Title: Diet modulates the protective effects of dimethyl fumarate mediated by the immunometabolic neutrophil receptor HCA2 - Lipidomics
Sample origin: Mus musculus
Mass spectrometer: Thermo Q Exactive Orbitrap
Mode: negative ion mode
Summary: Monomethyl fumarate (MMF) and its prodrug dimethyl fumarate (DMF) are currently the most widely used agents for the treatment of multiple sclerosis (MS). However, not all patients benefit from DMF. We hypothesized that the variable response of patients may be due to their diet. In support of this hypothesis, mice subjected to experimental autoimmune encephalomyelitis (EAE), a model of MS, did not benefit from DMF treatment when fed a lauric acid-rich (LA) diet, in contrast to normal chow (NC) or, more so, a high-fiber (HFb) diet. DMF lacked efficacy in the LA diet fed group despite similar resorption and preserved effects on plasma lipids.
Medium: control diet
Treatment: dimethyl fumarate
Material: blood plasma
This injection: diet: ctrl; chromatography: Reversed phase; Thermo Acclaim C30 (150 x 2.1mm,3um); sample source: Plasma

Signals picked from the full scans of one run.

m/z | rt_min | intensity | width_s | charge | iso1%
1102.5225 | 7.07 | 3.0e5 | 12 | 1 | 41
838.5393 | 7.07 | 2.7e5 | 12 | 1 | 84
1131.7496 | 7.07 | 2.3e5 | 10 | 1 | 67
1170.5100 | 7.07 | 2.1e5 | 10 | 1 | 44
925.5065 | 7.07 | 1.8e5 | 12 | 1 | 54
1355.6743 | 7.07 | 1.7e5 | 12 | 1 | 41
1485.9507 | 7.07 | 1.6e5 | 10 | 1 | 89
1188.4826 | 7.07 | 1.4e5 | 19 | 1 | 73
592.4341 | 7.07 | 1.4e5 | 11 | - | -
1237.7756 | 7.07 | 1.4e5 | 10 | - | -
817.5348 | 7.07 | 1.2e5 | 14 | - | -
1256.4688 | 7.07 | 9.5e4 | 22 | - | -
993.4917 | 7.07 | 8.2e4 | 14 | - | -
869.5293 | 7.07 | 6.6e4 | 18 | - | -
841.5372 | 7.07 | 5.3e4 | 14 | - | -
344.0043 | 7.07 | 5.3e4 | 22 | - | -
1102.4717 | 7.07 | 4.5e4 | 19 | - | -
966.5473 | 7.11 | 6.7e5 | 12 | 1 | 48
916.5329 | 7.11 | 6.4e5 | 17 | 1 | 47
749.5442 | 7.11 | 6.4e5 | 15 | 1 | 50
984.5197 | 7.11 | 3.7e5 | 17 | 1 | 57
1052.5074 | 7.11 | 2.6e5 | 19 | 1 | 61
689.5229 | 7.11 | 2.4e5 | 13 | 1 | 57
827.5541 | 7.11 | 2.1e5 | 18 | 1 | 25
1650.0597 | 7.11 | 1.5e5 | 13 | 1 | 105
2072.3249 | 7.11 | 1.4e5 | 10 | - | -
843.5015 | 7.11 | 1.4e5 | 10 | - | -
842.5551 | 7.11 | 1.3e5 | 18 | 1 | 51
789.5757 | 7.11 | 1.2e5 | 10 | - | -
803.5088 | 7.11 | 1.2e5 | 12 | 1 | 52
736.5237 | 7.11 | 1.1e5 | 20 | 1 | 41
1238.4947 | 7.11 | 1.1e5 | 12 | 1 | 58
1099.5024 | 7.11 | 1.0e5 | 17 | - | -
1661.0671 | 7.11 | 9.4e4 | 15 | - | -
1549.0940 | 7.11 | 9.4e4 | 10 | - | -
1167.4905 | 7.11 | 8.9e4 | 12 | - | -
862.5604 | 7.11 | 8.6e4 | 15 | - | -
1753.0556 | 7.11 | 7.8e4 | 10 | - | -
787.5605 | 7.11 | 4.4e4 | 26 | - | -
796.5115 | 7.11 | 3.8e4 | 12 | - | -
1017.5001 | 7.15 | 6.2e5 | 15 | 1 | 59
1085.4869 | 7.15 | 3.9e5 | 16 | 1 | 49
1153.4747 | 7.15 | 2.9e5 | 16 | 1 | 52
1515.0914 | 7.15 | 2.1e5 | 8 | - | -
1446.1002 | 7.15 | 2.1e5 | 10 | - | -
1221.4612 | 7.15 | 1.7e5 | 21 | - | -
1120.4946 | 7.15 | 1.6e5 | 22 | 1 | 53
1289.4489 | 7.15 | 1.4e5 | 14 | - | -
735.5209 | 7.15 | 1.3e5 | 12 | - | -
871.4953 | 7.15 | 1.3e5 | 12 | 1 | 67
759.5672 | 7.15 | 1.2e5 | 12 | - | -
939.4837 | 7.15 | 1.2e5 | 14 | - | -
1786.0407 | 7.15 | 1.1e5 | 8 | 1 | 99
895.5411 | 7.15 | 1.1e5 | 12 | - | -
762.5400 | 7.15 | 9.8e4 | 17 | - | -
963.5289 | 7.15 | 9.4e4 | 19 | - | -
1719.0518 | 7.15 | 9.3e4 | 10 | - | -
1324.4553 | 7.15 | 9.0e4 | 10 | - | -
1075.4593 | 7.15 | 8.5e4 | 18 | - | -
686.4773 | 7.15 | 8.4e4 | 8 | - | -
1044.5468 | 7.15 | 8.2e4 | 10 | - | -
1031.5159 | 7.15 | 7.7e4 | 25 | - | -
966.5005 | 7.15 | 7.5e4 | 12 | - | -
993.5389 | 7.15 | 6.0e4 | 12 | - | -
858.5642 | 7.15 | 4.6e4 | 10 | - | -
857.5612 | 7.15 | 4.6e4 | 12 | - | -
1061.5285 | 7.15 | 3.9e4 | 10 | - | -
844.5127 | 7.19 | 2.4e5 | 14 | 1 | 64
1235.6877 | 7.19 | 2.1e5 | 9 | 1 | 68
794.5001 | 7.19 | 1.3e5 | 14 | - | -
1540.8151 | 7.19 | 7.5e4 | 9 | - | -
924.5764 | 7.19 | 7.1e4 | 14 | 1 | 52
1235.4756 | 7.19 | 6.6e4 | 12 | - | -
763.5593 | 7.19 | 5.6e4 | 24 | - | -
1428.8192 | 7.19 | 5.1e4 | 9 | - | -
1472.8266 | 7.24 | 5.7e5 | 14 | 1 | 81
1151.7065 | 7.24 | 5.1e5 | 12 | 1 | 65
1542.8144 | 7.24 | 1.5e5 | 12 | 1 | 86
1081.6999 | 7.24 | 1.4e5 | 10 | 1 | 54
1127.7067 | 7.24 | 1.3e5 | 10 | 1 | 49
645.5100 | 7.24 | 1.0e5 | 12 | - | -
1287.6778 | 7.24 | 6.7e4 | 10 | - | -
1610.8017 | 7.24 | 5.7e4 | 9 | - | -
1304.6750 | 7.24 | 5.6e4 | 9 | - | -
678.4722 | 7.24 | 5.0e4 | 12 | - | -
1063.0283 | 7.24 | 3.9e4 | 12 | - | -
1287.7426 | 7.27 | 1.5e5 | 7 | 1 | 56
866.5170 | 7.27 | 1.3e5 | 13 | 1 | 46
736.4929 | 7.27 | 1.2e5 | 10 | - | -
934.5069 | 7.27 | 1.2e5 | 13 | 1 | 37
1219.6938 | 7.27 | 9.6e4 | 9 | 1 | 64
869.5195 | 7.27 | 9.4e4 | 10 | 1 | 47
1464.7892 | 7.27 | 4.6e4 | 10 | 1 | 82
1143.4433 | 7.27 | 3.9e4 | 21 | - | -
1396.7941 | 7.30 | 2.5e5 | 13 | 1 | 69
873.6713 | 7.30 | 1.5e5 | 19 | 1 | 67
812.5453 | 7.30 | 1.3e5 | 13 | - | -
819.5164 | 7.30 | 1.3e5 | 18 | - | -
630.4776 | 7.30 | 1.3e5 | 16 | 1 | 39
748.5146 | 7.30 | 8.3e4 | 21 | - | -
760.4922 | 7.34 | 3.3e5 | 14 | 1 | 45
810.5060 | 7.34 | 1.9e5 | 13 | 1 | 82
848.5995 | 7.34 | 8.2e4 | 11 | - | -
758.5351 | 7.34 | 7.8e4 | 19 | - | -
1712.0869 | 7.34 | 7.6e4 | 16 | 1 | 73
1575.1139 | 7.34 | 7.2e4 | 13 | 1 | 76
1241.5456 | 7.34 | 6.8e4 | 13 | - | -
1643.1007 | 7.34 | 6.0e4 | 8 | - | -
878.4964 | 7.34 | 5.8e4 | 8 | - | -
1094.4939 | 7.34 | 5.4e4 | 11 | - | -
833.5144 | 7.34 | 3.6e4 | 15 | - | -
1146.5100 | 7.36 | 6.1e5 | 16 | 1 | 62
818.5555 | 7.36 | 4.1e5 | 14 | - | -
1214.4977 | 7.36 | 3.8e5 | 16 | 1 | 70
1282.4840 | 7.36 | 2.9e5 | 16 | 1 | 63
1000.5082 | 7.36 | 1.8e5 | 13 | 1 | 44
864.5325 | 7.36 | 1.7e5 | 14 | 1 | 56
778.5138 | 7.36 | 1.5e5 | 10 | 1 | 40
1704.1239 | 7.36 | 1.5e5 | 13 | 1 | 120
1418.4596 | 7.36 | 1.3e5 | 16 | 1 | 59
1840.0983 | 7.36 | 1.2e5 | 13 | 1 | 125
932.5202 | 7.36 | 1.2e5 | 14 | 1 | 68
1068.4932 | 7.36 | 1.2e5 | 16 | 1 | 63
1908.0788 | 7.36 | 1.2e5 | 10 | 1 | 113
720.4439 | 7.36 | 1.2e5 | 15 | 1 | 51
891.5516 | 7.36 | 1.1e5 | 13 | - | -
1092.5378 | 7.36 | 1.1e5 | 14 | 1 | 72
1136.4802 | 7.36 | 1.1e5 | 16 | 1 | 71
959.5364 | 7.36 | 1.0e5 | 13 | - | -
656.4543 | 7.36 | 1.0e5 | 10 | - | -
1095.5114 | 7.36 | 9.6e4 | 14 | - | -
1774.1149 | 7.36 | 9.1e4 | 10 | - | -
791.5339 | 7.36 | 8.2e4 | 10 | 1 | 76
1027.5253 | 7.36 | 8.1e4 | 13 | - | -
1272.4548 | 7.36 | 7.9e4 | 13 | 1 | 57
958.5298 | 7.36 | 7.8e4 | 10 | - | -
1024.5516 | 7.36 | 7.8e4 | 15 | 1 | 61
1003.6499 | 7.36 | 7.6e4 | 10 | - | -
1486.4442 | 7.36 | 7.3e4 | 16 | - | -
1296.4988 | 7.36 | 7.3e4 | 13 | - | -
1309.5314 | 7.36 | 7.2e4 | 10 | 1 | 74
1054.5652 | 7.36 | 7.1e4 | 14 | - | -
1231.4848 | 7.36 | 7.0e4 | 13 | - | -
886.5433 | 7.36 | 6.8e4 | 13 | - | -
1190.5379 | 7.36 | 6.7e4 | 10 | 1 | 65
828.4804 | 7.36 | 6.6e4 | 11 | - | -
1122.5515 | 7.36 | 6.2e4 | 10 | 1 | 84
2044.0519 | 7.36 | 5.9e4 | 10 | - | -
847.6544 | 7.36 | 5.5e4 | 13 | - | -
1915.0393 | 7.36 | 4.9e4 | 19 | 1 | 103
1340.4425 | 7.36 | 4.8e4 | 13 | - | -
1026.5070 | 7.36 | 4.3e4 | 10 | - | -
1984.0283 | 7.36 | 4.3e4 | 17 | - | -
1832.0521 | 7.36 | 3.7e4 | 17 | - | -
986.5761 | 7.36 | 3.7e4 | 14 | - | -
592.4345 | 7.41 | 7.2e5 | 15 | 1 | 35
1096.4937 | 7.41 | 3.1e5 | 17 | 1 | 51
1350.4723 | 7.41 | 2.0e5 | 16 | 1 | 55
1772.1102 | 7.41 | 1.7e5 | 13 | - | -
888.5763 | 7.41 | 1.6e5 | 13 | 1 | 53
1232.4688 | 7.41 | 1.4e5 | 15 | 1 | 72
1790.0815 | 7.41 | 1.4e5 | 12 | 1 | 95
1722.0956 | 7.41 | 1.4e5 | 13 | 1 | 117
1654.1094 | 7.41 | 1.4e5 | 12 | 1 | 106
788.4304 | 7.41 | 1.2e5 | 15 | - | -
1976.0675 | 7.41 | 1.1e5 | 10 | 1 | 79
918.5876 | 7.41 | 1.0e5 | 15 | 1 | 55
1858.0683 | 7.41 | 9.9e4 | 13 | 1 | 110
956.5655 | 7.41 | 9.7e4 | 13 | 1 | 55
1228.5110 | 7.41 | 9.3e4 | 13 | - | -
1926.0561 | 7.41 | 8.5e4 | 26 | 1 | 130
1160.5263 | 7.41 | 8.2e4 | 14 | 1 | 56
1204.4678 | 7.41 | 7.6e4 | 17 | 1 | 73
2063.0278 | 7.41 | 7.5e4 | 10 | - | -
1945.0282 | 7.41 | 7.0e4 | 13 | - | -
1995.0437 | 7.41 | 7.0e4 | 10 | - | -
1163.4974 | 7.41 | 6.9e4 | 16 | - | -
1779.0675 | 7.41 | 6.8e4 | 21 | 1 | 120
924.4064 | 7.41 | 6.7e4 | 10 | - | -
1259.5178 | 7.41 | 5.5e4 | 10 | - | -
786.5297 | 7.41 | 5.1e4 | 16 | - | -
1327.5087 | 7.41 | 5.0e4 | 12 | - | -
1554.4345 | 7.41 | 4.9e4 | 10 | - | -
1299.4731 | 7.41 | 4.9e4 | 11 | - | -
2080.0058 | 7.41 | 4.9e4 | 15 | - | -
367.3576 | 7.41 | 4.4e4 | 10 | - | -
1042.5250 | 7.41 | 4.3e4 | 11 | - | -
715.5383 | 7.41 | 4.2e4 | 19 | - | -
1141.4985 | 7.41 | 4.1e4 | 10 | - | -
954.5310 | 7.41 | 3.9e4 | 16 | - | -
1156.4570 | 7.41 | 3.8e4 | 11 | - | -
1174.5613 | 7.41 | 3.7e4 | 10 | - | -
960.5189 | 7.46 | 5.6e5 | 15 | 1 | 62
1028.5066 | 7.46 | 3.8e5 | 15 | 1 | 69
842.5197 | 7.46 | 3.0e5 | 23 | 1 | 42
1218.7443 | 7.46 | 2.5e5 | 11 | 1 | 71
1164.4807 | 7.46 | 2.3e5 | 15 | 1 | 57
1422.8109 | 7.46 | 1.7e5 | 11 | 1 | 81
870.5863 | 7.46 | 1.3e5 | 13 | 1 | 57
711.5440 | 7.46 | 1.2e5 | 16 | 1 | 40
